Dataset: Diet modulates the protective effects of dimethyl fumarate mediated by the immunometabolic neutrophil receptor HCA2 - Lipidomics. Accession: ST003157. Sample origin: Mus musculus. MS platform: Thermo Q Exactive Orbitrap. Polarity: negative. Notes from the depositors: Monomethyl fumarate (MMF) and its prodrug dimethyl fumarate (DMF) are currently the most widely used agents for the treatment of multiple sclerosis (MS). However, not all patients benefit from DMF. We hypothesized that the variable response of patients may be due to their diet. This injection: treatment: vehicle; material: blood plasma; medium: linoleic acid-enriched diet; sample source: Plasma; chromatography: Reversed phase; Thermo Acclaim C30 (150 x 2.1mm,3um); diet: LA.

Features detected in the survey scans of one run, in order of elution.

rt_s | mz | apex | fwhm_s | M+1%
1110 | 1464.690 | 5.8e4 | 13 | 80
1110 | 692.659 | 4.6e4 | 13 | 41
1110 | 1032.761 | 4.5e4 | 20 | -
1110 | 838.755 | 4.5e4 | 9 | 58
1110 | 776.642 | 4.2e4 | 20 | -
1110 | 1006.746 | 4.2e4 | 9 | 64
1112 | 794.728 | 1.1e5 | 9 | 58
1112 | 1082.778 | 8.3e4 | 27 | 63
1112 | 812.658 | 8.0e4 | 15 | 66
1112 | 844.745 | 6.7e4 | 8 | 60
1114 | 870.760 | 7.3e4 | 16 | 67
1115 | 1010.831 | 3.7e5 | 10 | 63
1115 | 1078.825 | 1.2e5 | 17 | 70
1115 | 1000.812 | 8.8e4 | 26 | -
1115 | 1054.787 | 6.0e4 | 27 | -
1115 | 1146.819 | 5.7e4 | 32 | -
1115 | 1001.802 | 4.3e4 | 8 | 96
1115 | 964.825 | 4.2e4 | 11 | 66
1121 | 361.164 | 7.7e5 | 13 | 19
1121 | 452.925 | 4.2e5 | 19 | -
1121 | 325.185 | 2.0e5 | 36 | -
1121 | 466.940 | 1.6e5 | 19 | -
1121 | 293.177 | 1.5e5 | 15 | 20
1121 | 378.155 | 1.3e5 | 15 | 33
1121 | 311.170 | 1.1e5 | 35 | -
1121 | 315.043 | 8.7e4 | 17 | -
1121 | 940.776 | 6.2e4 | 13 | 71
1121 | 966.789 | 5.4e4 | 19 | -
1121 | 1036.846 | 5.0e4 | 12 | 78
1122 | 384.937 | 1.8e5 | 19 | -
1122 | 814.673 | 1.4e5 | 16 | 54
1122 | 882.662 | 4.2e4 | 13 | 63
1125 | 510.883 | 2.3e5 | 19 | -
1125 | 316.949 | 2.0e5 | 19 | -
1125 | 521.916 | 9.9e4 | 21 | 38
1125 | 512.880 | 8.0e4 | 19 | -
1125 | 633.116 | 8.0e4 | 21 | 22
1125 | 562.901 | 6.6e4 | 21 | -
1125 | 603.920 | 6.4e4 | 35 | -
1125 | 442.896 | 5.9e4 | 19 | -
